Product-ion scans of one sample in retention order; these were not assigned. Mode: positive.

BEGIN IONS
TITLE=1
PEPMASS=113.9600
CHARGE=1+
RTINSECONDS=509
55.9349 10
62.0243 4
71.0294 100
72.9374 26
80.0346 19
90.0009 8
90.9478 9
91.0009 17
96.0809 15
99.0061 8
END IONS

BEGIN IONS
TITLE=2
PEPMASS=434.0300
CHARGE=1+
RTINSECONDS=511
231.0290 21
320.0441 6
341.9877 100
342.9910 33
343.9848 26
357.0110 33
358.0142 14
368.9748 53
369.9782 17
370.9728 14
END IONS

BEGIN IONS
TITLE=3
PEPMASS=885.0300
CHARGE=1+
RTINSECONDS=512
113.8402 2
385.0075 4
392.9904 9
394.9877 4
453.0120 100
454.0145 18
455.0089 84
456.0108 4
463.9475 3
521.5772 3
END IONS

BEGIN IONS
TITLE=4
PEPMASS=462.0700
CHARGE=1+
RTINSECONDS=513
83.0493 31
158.0124 17
167.1068 13
200.0228 20
231.0290 100
299.0905 17
339.9900 80
355.0134 42
366.9774 44
399.0049 14
END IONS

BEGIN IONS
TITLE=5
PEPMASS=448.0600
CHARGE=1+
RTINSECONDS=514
320.0444 7
323.9946 1
338.9826 4
339.9902 100
340.9937 9
355.0138 49
356.0175 5
366.9772 62
367.9804 6
399.0037 13
END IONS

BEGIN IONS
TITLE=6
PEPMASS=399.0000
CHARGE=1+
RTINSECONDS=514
161.1329 4
163.0393 6
320.0440 7
324.9660 6
338.9821 4
339.9903 100
340.9941 11
355.0139 21
366.9774 38
367.9813 5
END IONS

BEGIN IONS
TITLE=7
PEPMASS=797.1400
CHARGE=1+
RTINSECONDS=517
212.2274 2
267.0626 17
344.0241 3
367.1154 24
385.0054 3
392.9911 4
453.0116 100
454.0151 12
455.0093 8
534.1371 2
END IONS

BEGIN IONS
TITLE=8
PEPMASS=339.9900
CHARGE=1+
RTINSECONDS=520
119.8568 3
147.1669 3
182.2093 3
196.9981 4
245.7935 3
256.9717 3
296.9698 4
324.9670 13
335.1904 3
339.9910 100
END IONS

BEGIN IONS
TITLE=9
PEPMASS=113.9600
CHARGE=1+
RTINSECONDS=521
55.9349 9
71.0294 100
72.9374 25
80.0345 16
90.0008 14
90.9479 10
91.0008 16
96.0809 18
99.0060 12
100.0245 5
END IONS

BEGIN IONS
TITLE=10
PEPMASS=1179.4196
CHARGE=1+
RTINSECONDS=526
76.0266 6
76.0423 7
168.8582 7
423.6678 9
601.2053 100
602.2076 17
709.8182 11
1114.0050 9
END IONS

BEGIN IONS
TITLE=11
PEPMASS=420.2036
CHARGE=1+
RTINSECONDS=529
85.0650 19
169.1223 15
199.0757 14
201.0184 27
203.0340 40
227.0704 47
241.0865 14
269.0806 100
287.0903 15
371.1497 13
END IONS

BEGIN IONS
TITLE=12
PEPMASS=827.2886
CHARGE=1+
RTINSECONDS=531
75.0291 4
81.8858 4
184.1921 4
238.9966 7
254.0189 20
255.0258 15
368.1277 5
411.1423 67
412.1451 7
439.1361 100
END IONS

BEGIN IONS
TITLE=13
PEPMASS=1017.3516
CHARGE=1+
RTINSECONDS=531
83.0494 5
185.1176 1
207.0997 4
238.9953 8
254.0191 12
255.0261 11
339.0835 6
437.1958 1
439.1369 100
440.1414 9
END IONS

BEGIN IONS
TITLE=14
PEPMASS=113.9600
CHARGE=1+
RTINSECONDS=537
55.9349 8
71.0294 100
72.9374 22
80.0346 15
90.0007 11
90.9478 11
91.0011 20
96.0808 15
99.0063 7
100.0244 6
END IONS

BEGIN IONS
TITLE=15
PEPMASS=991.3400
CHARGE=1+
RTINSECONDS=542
83.0493 6
207.0993 6
238.9963 10
254.0190 11
255.0257 6
339.0843 5
439.1367 100
440.1389 11
611.0176 2
955.4435 1
END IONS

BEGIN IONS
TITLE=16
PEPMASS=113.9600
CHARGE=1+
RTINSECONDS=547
55.9349 5
71.0294 100
72.9374 25
80.0345 18
90.0008 17
90.9478 11
91.0010 14
96.0809 14
99.0061 6
100.0245 5
END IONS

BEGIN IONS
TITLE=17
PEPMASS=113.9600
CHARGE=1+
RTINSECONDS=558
55.9349 7
62.0243 5
71.0295 100
72.9375 21
80.0346 18
90.0008 13
90.9477 8
91.0010 19
96.0809 11
99.0059 6
END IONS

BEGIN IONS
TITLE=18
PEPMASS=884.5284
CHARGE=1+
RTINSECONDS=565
58.0656 100
190.1964 3
275.1388 42
332.1973 6
360.1920 88
361.1955 13
445.2452 60
446.2535 4
544.3134 5
830.7552 3
END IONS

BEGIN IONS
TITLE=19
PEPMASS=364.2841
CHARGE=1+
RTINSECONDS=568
188.9192 7
189.1272 11
206.9291 28
224.9401 23
227.0707 10
259.2059 8
273.2235 36
301.2155 100
302.2203 11
319.2272 28
END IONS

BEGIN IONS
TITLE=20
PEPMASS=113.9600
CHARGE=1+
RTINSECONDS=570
55.9350 8
71.0294 100
71.9296 6
72.9374 23
80.0346 23
90.0009 14
90.9478 12
91.0011 16
96.0808 12
99.0060 7
END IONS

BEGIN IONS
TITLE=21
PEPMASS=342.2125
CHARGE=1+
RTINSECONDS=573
121.0285 9
122.0319 10
123.0336 7
163.0754 5
232.1779 5
249.8561 5
342.2126 100
END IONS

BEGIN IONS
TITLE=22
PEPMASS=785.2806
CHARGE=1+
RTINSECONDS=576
165.1122 2
175.0162 2
224.7433 2
238.9961 10
254.0190 4
255.0257 3
441.1524 100
442.1563 12
622.8135 3
781.4630 2
END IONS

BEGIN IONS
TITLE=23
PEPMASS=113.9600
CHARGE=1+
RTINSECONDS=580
55.9349 9
71.0294 100
72.9374 29
80.0346 26
90.0008 18
90.9479 9
91.0010 26
96.0806 14
99.0060 10
100.0062 6
END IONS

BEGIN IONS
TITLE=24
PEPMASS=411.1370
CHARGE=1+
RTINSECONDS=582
105.0336 5
159.9820 5
177.9926 3
224.0087 12
225.0158 9
309.0726 100
310.0772 11
323.8565 3
399.3917 4
411.1397 45
END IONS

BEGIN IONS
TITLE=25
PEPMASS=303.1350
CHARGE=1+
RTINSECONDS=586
60.9470 1
90.9765 1
108.0764 1
157.0627 44
158.0667 2
208.8829 16
226.8945 18
236.7941 1
280.8678 6
303.1352 100
END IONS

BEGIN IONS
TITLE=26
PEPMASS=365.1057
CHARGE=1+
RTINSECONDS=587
84.9598 39
102.9702 4
191.0380 53
206.9288 18
209.0483 25
219.0331 100
224.9403 15
237.0430 23
318.9261 4
365.1027 4
END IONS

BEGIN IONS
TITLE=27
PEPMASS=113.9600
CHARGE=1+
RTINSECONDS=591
55.9349 7
71.0294 100
71.9297 7
72.9374 22
80.0346 19
90.0008 16
90.9477 9
91.0010 15
96.0808 11
99.0061 6
END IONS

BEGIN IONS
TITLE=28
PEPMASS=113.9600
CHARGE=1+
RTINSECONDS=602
55.9349 9
71.0295 100
71.9297 4
72.9375 17
80.0346 19
90.0010 15
90.9478 10
91.0008 15
96.0808 11
99.0061 9
END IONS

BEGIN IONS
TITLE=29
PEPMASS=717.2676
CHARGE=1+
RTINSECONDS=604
89.0598 6
131.0356 3
255.1008 5
311.1245 7
315.0622 76
316.0641 6
425.1935 100
426.1966 12
END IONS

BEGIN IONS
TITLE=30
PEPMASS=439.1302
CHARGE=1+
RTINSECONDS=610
238.9955 14
254.0184 34
255.0263 10
291.0655 3
311.0545 34
339.0846 100
340.0881 8
383.1129 67
384.1167 8
439.1322 17
END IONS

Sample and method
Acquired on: Q-Exactive plus
Material: NIH standard mixture
Run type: standard
Dose: concentration level 2
Method: MS1 resolution 17K, TOP4
Dataset: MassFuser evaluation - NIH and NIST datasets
